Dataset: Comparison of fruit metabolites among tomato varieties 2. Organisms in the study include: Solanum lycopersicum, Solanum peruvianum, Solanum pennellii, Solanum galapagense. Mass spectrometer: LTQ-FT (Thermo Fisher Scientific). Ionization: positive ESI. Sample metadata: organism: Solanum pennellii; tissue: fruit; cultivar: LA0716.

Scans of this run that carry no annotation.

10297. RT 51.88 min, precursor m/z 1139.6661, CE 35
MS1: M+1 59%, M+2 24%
# ProductMz,Intensity
1081.5865,999
1121.5865,375
1053.5203,45
1082.5681,40
1010.5034,39
1111.5133,31

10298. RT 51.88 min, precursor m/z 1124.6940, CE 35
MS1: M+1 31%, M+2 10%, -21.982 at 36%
# ProductMz,Intensity
1066.4872,999
1106.6172,206
995.6062,64
1038.6516,33
1096.5699,31

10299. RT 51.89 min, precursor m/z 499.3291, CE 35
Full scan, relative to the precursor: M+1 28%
# ProductMz,Intensity
299.0222,999
411.2356,865
397.2031,746
337.1711,289
197.0286,282
309.2532,269
210.9536,265
333.3558,259
481.3437,252
335.3020,245
357.1838,203
336.2141,172
276.2238,159
186.8841,127

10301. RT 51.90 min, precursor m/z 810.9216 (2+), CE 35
# ProductMz,Intensity
736.3221,999
736.9937,969
679.8588,610
680.4913,449
788.0903,330
1164.5198,269
1165.5396,178
1221.4614,149
1065.4777,145
666.5054,135
723.0557,130
793.3312,117
665.8214,115
722.3945,113

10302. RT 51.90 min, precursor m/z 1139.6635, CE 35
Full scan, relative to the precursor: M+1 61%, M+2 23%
# ProductMz,Intensity
1081.5894,999
1121.5322,347
1082.5428,42
1010.5825,34

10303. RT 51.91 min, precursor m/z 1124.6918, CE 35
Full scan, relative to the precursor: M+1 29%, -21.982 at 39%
# ProductMz,Intensity
1066.6342,999
1106.5627,293
1065.7257,126
995.5564,66
1067.5807,42
1096.6548,39
1038.5707,32

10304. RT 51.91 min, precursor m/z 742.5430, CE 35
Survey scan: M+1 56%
# ProductMz,Intensity
601.4338,999

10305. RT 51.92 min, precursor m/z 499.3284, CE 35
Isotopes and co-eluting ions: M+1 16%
# ProductMz,Intensity
299.2090,999
411.1966,643
397.2913,536
308.9754,212
356.9014,186
276.1716,183
490.2530,181
453.1802,165
335.2624,163
481.3362,159
197.1437,151
211.0122,110
333.2531,110
316.9395,93

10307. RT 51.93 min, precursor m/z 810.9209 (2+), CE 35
# ProductMz,Intensity
736.3751,999
680.0223,718
736.9890,636
1164.4871,251
722.5551,191
787.8102,174
665.9139,161
788.5974,141
1165.5605,140
1065.5103,123
793.2176,118
1221.4839,102
666.6465,92
1222.5046,73

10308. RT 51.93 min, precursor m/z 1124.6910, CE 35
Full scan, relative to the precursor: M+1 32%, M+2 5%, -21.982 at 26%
# ProductMz,Intensity
1066.6003,999
1065.6130,621
1106.5959,250
1105.6090,144
995.6401,72
994.5674,45
1038.6471,42
1096.6780,41

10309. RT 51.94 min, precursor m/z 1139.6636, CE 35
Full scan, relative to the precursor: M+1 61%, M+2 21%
# ProductMz,Intensity
1081.5560,999
1121.5968,372
1082.6113,38
1010.4719,37
1111.5809,31

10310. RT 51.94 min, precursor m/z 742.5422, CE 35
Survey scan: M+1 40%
# ProductMz,Intensity
601.4668,999

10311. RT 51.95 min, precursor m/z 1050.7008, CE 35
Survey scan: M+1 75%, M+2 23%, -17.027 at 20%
# ProductMz,Intensity
678.2211,999
980.6143,892
939.4849,859
1023.7545,615
771.2536,600
717.3862,522
934.6763,470
867.2959,460
848.5389,451
842.2726,319
1032.5823,279
334.1346,233
852.1763,221
737.3153,207

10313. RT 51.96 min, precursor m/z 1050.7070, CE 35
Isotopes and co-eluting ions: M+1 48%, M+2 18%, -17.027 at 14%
# ProductMz,Intensity
980.8986,999
559.7963,836
1007.6235,662
934.0999,630
1006.2150,612
849.9231,523
991.3796,512
867.4764,314
486.3360,293
841.4705,240
463.2215,133
1023.5320,123
663.6030,102
937.7795,91

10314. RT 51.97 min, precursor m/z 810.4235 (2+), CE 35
# ProductMz,Intensity
736.2979,999
736.9875,784
680.0455,752
1164.5046,250
788.0358,214
666.0422,204
722.6080,194
1165.4425,160
793.5726,141
1065.4717,115
1221.5785,106
680.9564,86
1222.6240,64
1066.4795,61

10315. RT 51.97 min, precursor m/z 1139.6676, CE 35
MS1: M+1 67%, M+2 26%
# ProductMz,Intensity
1081.5465,999
1121.5872,391
1082.5841,36
1010.6996,34
1053.5801,32

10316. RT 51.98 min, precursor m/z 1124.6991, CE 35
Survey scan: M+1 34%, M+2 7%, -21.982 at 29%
# ProductMz,Intensity
1066.5975,999
1065.6951,331
1106.6688,261
1105.7581,72
995.5405,68
1096.6033,38
1038.6090,34

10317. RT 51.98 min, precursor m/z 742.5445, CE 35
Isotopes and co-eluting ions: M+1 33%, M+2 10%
# ProductMz,Intensity
601.4256,999

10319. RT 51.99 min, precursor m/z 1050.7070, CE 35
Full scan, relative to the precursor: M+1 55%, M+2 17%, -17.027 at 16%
# ProductMz,Intensity
937.8258,999
637.5005,773
862.5924,601
1033.6586,568
695.3021,421
493.4892,403
865.3884,322
335.6885,272
934.8713,262
710.1967,92

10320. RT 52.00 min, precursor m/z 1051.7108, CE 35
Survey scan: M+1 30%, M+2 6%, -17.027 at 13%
# ProductMz,Intensity
1033.7563,999
848.4829,603
849.2777,510
1023.7000,411
821.4254,306
981.8031,247
708.2459,226
953.5483,210
577.2476,208
609.4841,200
709.4575,197
674.2002,184
959.5565,183
897.9474,172

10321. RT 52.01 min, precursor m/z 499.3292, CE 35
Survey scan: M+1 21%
# ProductMz,Intensity
411.1422,999
397.1992,899
299.1383,714
196.9652,210
211.0029,155
182.8645,154
309.2994,150
379.0224,138
357.2947,108
480.6856,92
481.4300,70
215.0310,67
279.3038,66
169.0234,58

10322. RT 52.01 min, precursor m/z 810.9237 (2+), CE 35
# ProductMz,Intensity
736.3152,999
680.0297,884
736.9587,844
1164.5093,288
787.8683,215
666.0449,210
788.6693,183
1165.5500,173
723.1215,136
1221.5819,129
793.5627,123
722.3685,117
1065.4614,108
680.9413,87

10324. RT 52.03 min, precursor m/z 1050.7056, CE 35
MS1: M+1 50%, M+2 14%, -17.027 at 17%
# ProductMz,Intensity
980.6926,999
656.7319,911
823.4141,719
749.3622,652
966.8077,612
950.8058,491
934.0029,451
1032.9006,368
678.7747,354
592.5857,337
726.3275,322
949.6493,312
640.6406,132
771.8044,118

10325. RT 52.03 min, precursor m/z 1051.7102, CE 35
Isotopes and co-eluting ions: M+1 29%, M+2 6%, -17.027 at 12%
# ProductMz,Intensity
556.3114,999
773.8055,919
771.7900,787
510.5744,785
981.3662,754
980.5388,745
803.3309,618
868.2867,444
843.3964,438
850.5073,428
795.4070,389
569.4805,353
934.4781,236
325.9766,222

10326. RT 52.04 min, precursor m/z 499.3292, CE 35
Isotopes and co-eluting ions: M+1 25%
# ProductMz,Intensity
299.1408,999
397.2135,841
411.2517,754
197.0239,316
183.1788,230
210.9743,113
481.3224,105
482.4854,99
410.4653,81
215.1476,72
308.3485,69
356.8314,63
276.1529,60
379.0801,52

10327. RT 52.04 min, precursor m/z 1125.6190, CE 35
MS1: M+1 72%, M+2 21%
# ProductMz,Intensity
1066.6855,999
1067.6017,448
1106.6305,257
1065.9492,123
1107.6104,119
995.7065,65
1096.5763,43
1038.6382,34

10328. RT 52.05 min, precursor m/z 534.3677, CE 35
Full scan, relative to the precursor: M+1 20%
# ProductMz,Intensity
299.0962,999
498.9562,647
498.2278,145
397.1575,43
183.0920,37

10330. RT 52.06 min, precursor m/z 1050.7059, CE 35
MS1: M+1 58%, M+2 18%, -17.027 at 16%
# ProductMz,Intensity
771.6803,999
765.5103,671
711.5783,585
903.2942,560
807.5586,519
770.4468,489
937.5646,439
908.2578,415
1032.8717,384
865.9033,298
933.3939,262
655.6953,153
1032.1991,152
873.9320,128

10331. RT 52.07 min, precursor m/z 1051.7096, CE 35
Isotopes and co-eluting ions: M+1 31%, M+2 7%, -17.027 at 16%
# ProductMz,Intensity
1023.7207,999
888.0345,655
980.3575,641
812.8024,534
598.3246,474
772.5701,447
868.7871,369
1033.3695,331
938.2456,279
1034.7462,248
882.6661,209
840.5110,209
1007.3528,205
749.5376,175

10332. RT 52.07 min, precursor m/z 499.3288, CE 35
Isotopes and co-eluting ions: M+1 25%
# ProductMz,Intensity
299.1224,999
397.1499,933
411.2145,792
196.9853,431
210.8477,127
379.3482,126
333.2654,100
309.1339,95
481.0924,95
276.1746,89
375.7533,65
357.1363,56
450.3011,53
390.3824,47

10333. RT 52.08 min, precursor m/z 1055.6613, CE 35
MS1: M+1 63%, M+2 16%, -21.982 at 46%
# ProductMz,Intensity
602.5454,999
1036.9424,736
601.5333,592
539.5786,544
1028.1085,534
1009.2507,491
588.0931,329
1026.9690,324
989.6797,317
965.2396,269
464.7832,240
745.4173,189
828.5420,189
970.7771,155

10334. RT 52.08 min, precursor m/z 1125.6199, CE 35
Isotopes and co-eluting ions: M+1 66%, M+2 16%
# ProductMz,Intensity
1066.5591,999
1067.6115,639
1106.6624,211
1107.6426,175
995.7170,53
996.6863,37
1096.5844,35

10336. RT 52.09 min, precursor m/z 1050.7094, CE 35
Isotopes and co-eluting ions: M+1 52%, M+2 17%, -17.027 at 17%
# ProductMz,Intensity
693.7500,999
980.3496,943
992.5651,921
823.1134,803
964.5291,740
955.7101,663
991.2833,523
752.0134,390
610.1317,382
1019.4801,377
894.9258,338
652.7973,332
878.6333,319
712.2487,274

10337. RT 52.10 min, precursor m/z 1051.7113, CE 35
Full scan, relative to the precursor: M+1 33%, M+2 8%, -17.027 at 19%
# ProductMz,Intensity
722.3162,999
1023.6758,766
849.5336,550
980.4940,413
678.0383,401
1024.6432,313
1034.0494,304
759.1047,286
824.8372,222
778.0568,215
773.4623,196
981.3087,186
771.5149,160
555.4664,158

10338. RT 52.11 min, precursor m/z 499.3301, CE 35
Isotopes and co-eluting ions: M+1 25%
# ProductMz,Intensity
299.1557,999
397.1205,702
411.1549,632
196.9845,237
183.0663,154
211.0884,142
308.8187,119
480.9499,91
214.9593,64
271.3134,37
379.1164,35
356.7228,34
198.0957,32
407.4884,31

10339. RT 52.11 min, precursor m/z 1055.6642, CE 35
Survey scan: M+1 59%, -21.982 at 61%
# ProductMz,Intensity
981.0413,999
997.6382,925
1019.6831,776
949.5062,751
602.3497,650
817.4521,619
509.4518,577
727.5213,483
601.5193,476
700.4737,422
1037.7534,393
837.7371,309
708.5840,246
710.1284,225

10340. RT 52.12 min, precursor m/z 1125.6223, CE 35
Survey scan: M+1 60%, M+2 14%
# ProductMz,Intensity
1066.6447,999
1067.6250,596
1106.5739,250
1065.9604,167
1107.6467,159
995.6143,72
996.6804,42
1038.6635,38
1096.5588,37

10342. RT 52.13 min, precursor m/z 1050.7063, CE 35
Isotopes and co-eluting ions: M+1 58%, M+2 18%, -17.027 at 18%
# ProductMz,Intensity
770.5937,999
849.5220,658
1022.3838,570
992.3882,560
1033.8682,483
1023.7784,470
980.7048,469
499.4734,396
847.7687,337
1014.4152,212
1032.5605,198
459.3277,154

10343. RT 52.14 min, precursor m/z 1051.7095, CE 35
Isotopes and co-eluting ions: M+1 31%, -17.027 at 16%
# ProductMz,Intensity
1023.5259,999
935.5740,642
975.4043,574
980.6034,447
981.5549,414
694.2787,391
594.1115,238
589.5118,223
851.4847,194
846.7236,178
780.7731,146
398.2105,130
934.0082,115
633.2990,83

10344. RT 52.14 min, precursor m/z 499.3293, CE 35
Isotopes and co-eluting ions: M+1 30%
# ProductMz,Intensity
299.0816,999
397.1944,823
411.1192,732
196.9334,286
183.2049,204
211.0389,126
338.2845,110
337.4029,105
309.2863,93
281.3510,83
336.7141,72
481.0888,65
356.8277,64
187.1731,49

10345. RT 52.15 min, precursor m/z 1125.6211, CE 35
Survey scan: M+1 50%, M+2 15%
# ProductMz,Intensity
1066.5798,999
1067.6323,447
1106.6331,236
1107.6246,115
995.5984,67
1038.6072,31

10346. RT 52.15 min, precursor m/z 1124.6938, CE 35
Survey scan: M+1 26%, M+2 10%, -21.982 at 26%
# ProductMz,Intensity
1066.6464,999
1065.8279,226
1106.6648,218
995.6460,76
1106.0414,67
1038.5116,46
1096.6769,41

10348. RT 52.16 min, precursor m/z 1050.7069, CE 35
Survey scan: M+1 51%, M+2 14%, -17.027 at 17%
# ProductMz,Intensity
889.1882,999
786.4409,779
993.7012,779
1007.6315,737
770.4865,735
934.6174,678
912.6477,659
1023.5416,647
805.5846,529
824.7623,509
694.3192,392
821.7833,330
991.3680,290
321.9653,169

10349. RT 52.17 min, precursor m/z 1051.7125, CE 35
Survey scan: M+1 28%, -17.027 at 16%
# ProductMz,Intensity
725.6099,999
934.7162,950
966.7360,799
1021.7114,719
463.3784,634
569.6405,511
1023.5536,487
695.5499,436
937.5599,407
1035.9958,355
938.4583,340
849.5725,336
1033.9968,300
533.4688,300

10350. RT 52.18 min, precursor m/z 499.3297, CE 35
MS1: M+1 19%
# ProductMz,Intensity
411.2626,999
299.1332,969
397.1075,792
197.1115,390
211.0513,216
309.1694,168
183.0968,160
333.2251,146
276.1414,113
481.4224,102
336.9098,98
302.2299,75
357.2627,74
453.3759,72

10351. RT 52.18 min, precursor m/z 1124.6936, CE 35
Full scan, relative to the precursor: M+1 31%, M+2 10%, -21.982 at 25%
# ProductMz,Intensity
1066.6169,999
1106.5620,297
1065.7490,181
995.7273,61
1038.5807,40
1096.5675,33
1067.6797,32

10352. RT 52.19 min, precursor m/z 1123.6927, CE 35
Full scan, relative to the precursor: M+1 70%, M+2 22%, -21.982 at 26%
# ProductMz,Intensity
1067.5959,999
1066.5455,833
1107.6196,271
1106.6023,185
996.5530,62
995.5757,60
1097.6128,41
864.4943,31

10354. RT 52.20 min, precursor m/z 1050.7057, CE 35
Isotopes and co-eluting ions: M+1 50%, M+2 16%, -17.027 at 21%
# ProductMz,Intensity
980.6603,999
751.8270,778
855.4858,620
1007.7397,392
933.5253,352
800.9670,303
770.5018,289
693.3208,249
992.4846,113

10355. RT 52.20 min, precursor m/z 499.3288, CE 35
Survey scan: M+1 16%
# ProductMz,Intensity
299.1303,999
411.1401,949
397.1001,904
357.2024,258
183.2016,244
197.1092,244
276.3033,139
327.0580,125
481.3089,124
280.8376,94
334.2539,77
211.0028,75
349.3353,72
337.4195,69

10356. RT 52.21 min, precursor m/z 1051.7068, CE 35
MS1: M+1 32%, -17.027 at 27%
# ProductMz,Intensity
1023.7607,999
935.2152,651
852.7603,496
695.6721,471
954.2135,444
937.8634,416
722.4136,355
994.0593,352
980.6403,335
695.0566,279
849.2961,266
824.9952,173
591.6958,156
991.8134,154

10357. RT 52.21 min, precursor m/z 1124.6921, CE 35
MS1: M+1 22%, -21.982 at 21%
# ProductMz,Intensity
1066.5989,999
1065.6500,753
1106.6082,261
1105.6224,172
995.5851,80
994.6340,60
1096.6516,41
1038.5984,40
1037.5710,30

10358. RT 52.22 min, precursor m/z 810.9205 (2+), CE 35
# ProductMz,Intensity
736.5699,999
680.0078,463
788.1039,228
722.6970,172
1164.4932,157
737.4062,124
1165.5129,93
665.7703,90
1065.5034,73
793.1940,69
1221.4839,68
666.4985,59
1222.4816,54
727.7036,53

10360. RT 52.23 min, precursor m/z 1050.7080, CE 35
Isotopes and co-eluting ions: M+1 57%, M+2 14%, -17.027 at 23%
# ProductMz,Intensity
633.1067,999
919.2140,690
993.6166,519
1006.7856,399
924.4567,371
980.3762,371
794.7303,354
1032.4800,302

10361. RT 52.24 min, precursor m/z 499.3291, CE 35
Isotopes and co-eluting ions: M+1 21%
# ProductMz,Intensity
299.1509,999
397.1787,655
411.2609,609
183.0655,206
196.9838,172
211.1588,127
356.9011,76
308.7411,67
335.1950,59
379.3172,55
333.3812,52
285.0660,51
337.2501,44
460.9145,42

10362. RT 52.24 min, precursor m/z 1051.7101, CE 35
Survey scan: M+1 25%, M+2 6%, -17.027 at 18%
# ProductMz,Intensity
822.4604,999
768.5992,795
1023.7922,521
799.6270,505
1024.4320,428
934.7041,287
955.4415,271
867.6984,175

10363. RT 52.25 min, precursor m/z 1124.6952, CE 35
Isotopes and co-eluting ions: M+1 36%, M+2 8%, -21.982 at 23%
# ProductMz,Intensity
1066.5980,999
1065.6281,448
1106.6039,253
1105.6680,108
995.6294,53
994.7029,40
1038.5989,39
1096.5555,36

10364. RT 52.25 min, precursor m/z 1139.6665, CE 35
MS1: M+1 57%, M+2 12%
# ProductMz,Intensity
1081.5575,999
1121.5476,391
1010.5361,38
1053.5657,36
1082.6737,32
1111.6193,31

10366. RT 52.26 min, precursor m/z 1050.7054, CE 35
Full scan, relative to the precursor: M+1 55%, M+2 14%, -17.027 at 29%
# ProductMz,Intensity
868.6522,999
979.5592,661
432.2304,654
1022.5518,492
980.4828,291
1032.7161,268
549.1863,257
849.7831,221
992.6729,218
716.3303,163
848.6448,141
1036.9048,133
339.0964,107
489.7861,107

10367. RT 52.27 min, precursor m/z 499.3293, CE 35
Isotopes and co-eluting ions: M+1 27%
# ProductMz,Intensity
299.1396,999
397.2191,717
411.2339,708
197.0877,238
183.1903,146
309.0165,141
210.9108,130
281.0243,63

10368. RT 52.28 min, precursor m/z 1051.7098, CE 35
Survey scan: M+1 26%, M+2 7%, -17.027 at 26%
# ProductMz,Intensity
1023.7173,999
902.7410,726
893.0165,469
935.6432,405
965.7220,364
980.7916,219
848.0389,212
1024.9199,153
1008.5375,122
598.0543,121
850.5586,100
772.3383,83

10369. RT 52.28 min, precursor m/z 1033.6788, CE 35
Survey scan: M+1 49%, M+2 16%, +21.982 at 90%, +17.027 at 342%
# ProductMz,Intensity
419.4682,999
901.6832,919
921.8553,790
997.6409,600
717.4630,521
1016.4271,495
947.4707,470
314.7835,458
499.3318,390
983.7124,365
973.2927,303
833.6451,169
1018.9500,152
834.4802,107

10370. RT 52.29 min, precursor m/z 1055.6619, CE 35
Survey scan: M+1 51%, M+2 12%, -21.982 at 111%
# ProductMz,Intensity
601.4105,999
539.4688,394
1026.8660,145
438.2187,102
327.2888,79
892.6595,76
446.8439,73
503.0539,71
422.7711,67
616.0813,66
951.7054,63
602.8013,62
607.2103,58
979.0997,56

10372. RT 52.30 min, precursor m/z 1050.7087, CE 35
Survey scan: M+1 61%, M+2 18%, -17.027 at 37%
# ProductMz,Intensity
980.7744,999
665.2272,452
768.7455,334
980.0540,237
938.6584,178
714.4953,145
607.5253,134
932.4539,100

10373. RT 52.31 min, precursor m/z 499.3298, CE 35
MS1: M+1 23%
# ProductMz,Intensity
299.1478,999
397.1371,684
411.2599,667
197.0730,184
211.0987,154
183.1593,147
309.0366,141
480.7251,41

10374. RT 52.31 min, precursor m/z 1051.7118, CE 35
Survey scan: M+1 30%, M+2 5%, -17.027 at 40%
# ProductMz,Intensity
771.4904,999
805.2777,959
952.8308,803
1013.1472,760
1015.8213,653
867.6271,634
935.9097,612
1023.5789,536
980.6082,464
963.5619,448
639.4590,378
939.3352,369
940.6577,334
662.4034,319

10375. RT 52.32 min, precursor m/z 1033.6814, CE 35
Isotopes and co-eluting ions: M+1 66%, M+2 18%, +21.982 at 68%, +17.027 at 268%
# ProductMz,Intensity
997.1853,999
962.6975,972
1016.7136,499
616.8145,403
777.5141,350
879.8516,290
438.0213,268
933.8296,213

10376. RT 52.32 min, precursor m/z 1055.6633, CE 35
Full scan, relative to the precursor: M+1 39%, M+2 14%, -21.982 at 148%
# ProductMz,Intensity
601.5170,999
539.3522,834
602.5685,420
983.6708,148
668.5246,94
965.4971,80
996.0400,68
1036.7344,58
682.6676,48
959.8738,44
914.5098,42
760.4153,41
592.2729,41
865.0660,36

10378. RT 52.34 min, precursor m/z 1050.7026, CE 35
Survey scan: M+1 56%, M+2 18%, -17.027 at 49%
# ProductMz,Intensity
934.5734,999
1007.3569,843
1023.7333,702
597.5812,518
965.4879,383
980.2676,346
769.2974,324
989.5258,244
486.5591,198
739.3237,173
990.1996,135
849.6660,122
954.4377,84

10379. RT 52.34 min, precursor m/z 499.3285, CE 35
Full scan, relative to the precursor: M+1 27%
# ProductMz,Intensity
299.1772,999
397.2257,982
411.2723,888
196.9065,296
183.0099,188
309.2289,132
211.0191,92
379.0389,69
393.1706,45
280.9809,36
243.1089,36
481.8193,31

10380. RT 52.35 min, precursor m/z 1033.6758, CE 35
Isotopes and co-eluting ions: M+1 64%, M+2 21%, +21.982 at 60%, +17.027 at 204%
# ProductMz,Intensity
507.2425,999
1016.3800,960
1014.5924,592
979.7172,308

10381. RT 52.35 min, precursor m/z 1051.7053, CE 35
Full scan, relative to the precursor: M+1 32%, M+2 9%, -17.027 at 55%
# ProductMz,Intensity
869.5244,999
934.5992,783
806.4929,713
713.4591,686
1023.3315,670
842.3032,641
965.5205,605
1033.6862,492
605.1630,470
813.6865,310
963.0122,219
797.3201,151

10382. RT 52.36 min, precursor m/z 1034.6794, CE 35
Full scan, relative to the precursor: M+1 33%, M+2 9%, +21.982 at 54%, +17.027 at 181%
# ProductMz,Intensity
1016.7550,999
924.2871,230
479.1239,229
990.6726,186

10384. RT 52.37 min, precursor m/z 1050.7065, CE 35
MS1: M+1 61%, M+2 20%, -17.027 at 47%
# ProductMz,Intensity
678.8350,999
711.1295,642
823.3461,599
934.6473,301
640.4962,299
779.2369,235
1032.2833,187

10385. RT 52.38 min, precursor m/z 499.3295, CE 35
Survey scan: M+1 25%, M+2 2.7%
# ProductMz,Intensity
299.1765,999
397.2338,905
411.1837,757
183.1272,232
197.0948,215
210.9721,137
379.0366,79
308.8338,72
480.7827,57
280.9947,35
215.2437,32
417.0036,32
243.0388,30

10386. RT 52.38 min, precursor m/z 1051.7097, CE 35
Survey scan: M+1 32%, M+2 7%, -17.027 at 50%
# ProductMz,Intensity
1025.1062,999
1023.7780,820
534.8026,742
1007.4845,699
722.3573,522
742.2732,493
949.3279,448
597.6847,442
485.5781,382
622.4127,355
1033.3718,277
708.5818,254
1005.8998,241
951.5945,153

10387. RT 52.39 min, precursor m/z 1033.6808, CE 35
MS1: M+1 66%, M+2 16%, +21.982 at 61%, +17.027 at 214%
# ProductMz,Intensity
728.0144,999
1014.9846,216
1016.2395,209
1006.7542,173
535.8661,135
899.6191,135
975.5474,130
713.0516,117
824.3995,115
942.6066,93

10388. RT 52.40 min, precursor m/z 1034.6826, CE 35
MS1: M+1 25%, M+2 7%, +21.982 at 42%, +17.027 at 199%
# ProductMz,Intensity
829.6385,999
678.4349,987
946.7897,874
1016.5131,694
996.2035,579
862.8905,483
775.0635,298

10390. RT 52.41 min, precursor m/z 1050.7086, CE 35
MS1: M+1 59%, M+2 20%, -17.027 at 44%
# ProductMz,Intensity
884.6833,999
951.7395,980
993.9279,665
597.4513,274
730.0245,262
898.4753,198
1032.3832,184

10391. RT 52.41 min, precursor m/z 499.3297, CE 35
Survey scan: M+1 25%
# ProductMz,Intensity
299.1955,999
397.1728,774
411.2401,679
197.1210,301
211.1371,155
183.1803,152
309.1186,115
480.9765,106
215.2177,44
379.0284,44
243.0719,43
283.1054,36

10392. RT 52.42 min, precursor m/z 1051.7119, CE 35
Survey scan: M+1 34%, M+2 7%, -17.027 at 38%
# ProductMz,Intensity
978.9337,999
933.7362,793
762.2365,710
1033.1292,680
695.4704,540
738.7947,505
826.1321,428
930.6555,394
1034.0857,359
1025.0580,345
1023.5928,306
980.8066,261
842.6393,252
414.2808,247

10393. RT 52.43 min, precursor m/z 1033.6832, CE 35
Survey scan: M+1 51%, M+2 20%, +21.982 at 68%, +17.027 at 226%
# ProductMz,Intensity
607.2778,999
1016.5419,687
931.2079,311
971.3958,270
786.3314,231
539.6510,139
822.3759,137
467.3361,109

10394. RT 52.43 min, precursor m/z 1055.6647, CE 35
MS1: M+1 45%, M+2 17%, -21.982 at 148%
# ProductMz,Intensity
539.2386,999
601.4261,986
602.6178,301
1018.0144,215
1027.3237,168
739.6242,139
544.2091,133
1011.5269,119
914.1305,119
819.3729,117
1038.4004,101
711.2258,93
758.1290,67
949.5444,67

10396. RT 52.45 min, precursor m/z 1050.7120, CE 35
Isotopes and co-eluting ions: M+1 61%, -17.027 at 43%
# ProductMz,Intensity
533.3485,999
639.6094,699
993.4409,652
950.9878,642
827.4070,525
670.6031,437
771.0944,285
962.3702,272
1032.6486,201
848.4209,144
849.0289,125

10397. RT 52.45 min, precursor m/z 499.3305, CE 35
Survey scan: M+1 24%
# ProductMz,Intensity
397.3162,999
299.1376,986
411.1678,757
196.8566,231
183.0583,193
211.1055,143
309.2278,136
396.6992,104
379.6528,101
308.3704,59
493.4953,58
481.9069,57
355.1080,38
284.3349,34

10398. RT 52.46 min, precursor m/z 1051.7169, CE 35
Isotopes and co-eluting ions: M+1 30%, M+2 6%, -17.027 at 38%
# ProductMz,Intensity
1023.8604,999
850.3048,933
706.1886,855
980.5369,491
754.8032,438
528.0099,415
935.3517,340
887.6621,335
825.4193,298
721.4251,275
821.6830,252
693.5319,181
1007.6414,171
934.5524,99

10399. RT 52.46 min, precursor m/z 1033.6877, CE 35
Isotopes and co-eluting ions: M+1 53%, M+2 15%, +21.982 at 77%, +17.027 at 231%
# ProductMz,Intensity
975.6758,999
761.4597,863
923.3496,843
1015.4429,736
1005.6946,390
997.3862,264
497.4580,114

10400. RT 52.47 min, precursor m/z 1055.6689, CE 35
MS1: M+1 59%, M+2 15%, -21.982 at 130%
# ProductMz,Intensity
601.6362,999
995.6406,608
726.1702,545
602.6560,487
790.6973,388
539.4740,325
609.2765,271
496.4304,265
523.4899,264
942.7515,262
949.4529,197
936.3829,126
455.2356,125
741.8596,99

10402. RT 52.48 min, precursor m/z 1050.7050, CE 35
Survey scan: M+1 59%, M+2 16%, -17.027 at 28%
# ProductMz,Intensity
695.3483,999
849.5000,955
1023.4620,723
852.6482,592
764.7054,566
577.7344,506
649.3876,494
1002.8347,474
938.2838,387
531.6248,374
805.1919,356
475.2209,163
1004.2728,151

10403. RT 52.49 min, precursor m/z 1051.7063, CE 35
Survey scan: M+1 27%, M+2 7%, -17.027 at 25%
# ProductMz,Intensity
1023.8142,999
1021.8044,872
934.9772,865
769.3123,792
821.6837,775
478.7412,724
980.7192,722
981.5464,605
534.2910,592
752.3915,411
997.3164,372
784.0330,347
591.2471,327
721.1804,316

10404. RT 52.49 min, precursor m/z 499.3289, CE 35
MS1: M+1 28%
# ProductMz,Intensity
299.1849,999
411.2266,992
397.1642,941
183.0971,289
481.3550,228
211.1416,178
357.3110,177
197.1098,148
308.9966,129
380.7290,115
457.8161,97
243.2599,92
378.7939,66
276.0722,56

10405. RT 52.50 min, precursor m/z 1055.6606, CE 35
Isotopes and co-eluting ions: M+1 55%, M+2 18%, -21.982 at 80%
# ProductMz,Intensity
727.3450,999
539.4893,531
485.5137,469
949.6210,292
620.1815,240
601.6660,209
1025.5455,206
656.3873,192
786.2831,170
496.3633,158
966.7957,124
1017.4999,118
984.4839,100
684.3021,94
